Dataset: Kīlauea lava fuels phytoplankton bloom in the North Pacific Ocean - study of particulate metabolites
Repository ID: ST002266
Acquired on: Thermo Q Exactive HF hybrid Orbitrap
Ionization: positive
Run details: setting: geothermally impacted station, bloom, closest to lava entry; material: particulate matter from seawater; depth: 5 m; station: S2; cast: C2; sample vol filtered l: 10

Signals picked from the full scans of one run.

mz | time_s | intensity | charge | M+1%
359.316 | 727 | 2.2e5 | 1 | 24
240.162 | 727 | 1.4e5 | 2 | 29
443.268 | 727 | 7.8e4 | - | -
123.041 | 728 | 7.0e5 | - | -
260.675 | 728 | 2.1e5 | 2 | 32
341.305 | 728 | 1.1e5 | 1 | 24
486.243 | 728 | 4.0e4 | - | -
111.538 | 730 | 4.1e4 | - | -
111.021 | 730 | 4.1e5 | - | -
156.991 | 730 | 1.1e5 | - | -
199.988 | 730 | 4.1e5 | 1 | 7
102.092 | 730 | 1.0e5 | - | -
124.041 | 731 | 7.9e4 | - | -
102.043 | 731 | 4.1e4 | - | -
102.028 | 732 | 6.0e4 | - | -
102.092 | 733 | 9.4e4 | - | -
103.956 | 733 | 2.2e5 | - | -
428.337 | 733 | 6.5e4 | - | -
111.021 | 733 | 4.3e5 | - | -
122.539 | 734 | 4.3e4 | - | -
156.991 | 734 | 1.2e5 | - | -
197.020 | 734 | 5.8e4 | - | -
222.602 | 734 | 4.8e4 | - | -
111.522 | 734 | 4.2e4 | - | -
95.050 | 735 | 7.9e4 | - | -
175.913 | 735 | 5.2e4 | - | -
215.980 | 736 | 2.9e5 | - | -
214.986 | 736 | 6.3e4 | - | -
211.984 | 736 | 1.6e5 | - | -
103.956 | 736 | 2.2e5 | - | -
156.991 | 736 | 1.3e5 | - | -
272.278 | 736 | 1.2e5 | - | -
111.021 | 737 | 4.2e5 | - | -
102.027 | 737 | 5.6e4 | - | -
111.538 | 737 | 4.3e4 | - | -
271.275 | 737 | 6.7e5 | - | -
102.041 | 737 | 7.4e4 | - | -
144.994 | 738 | 5.5e4 | - | -
122.556 | 738 | 5.0e4 | - | -
131.035 | 738 | 4.5e4 | - | -
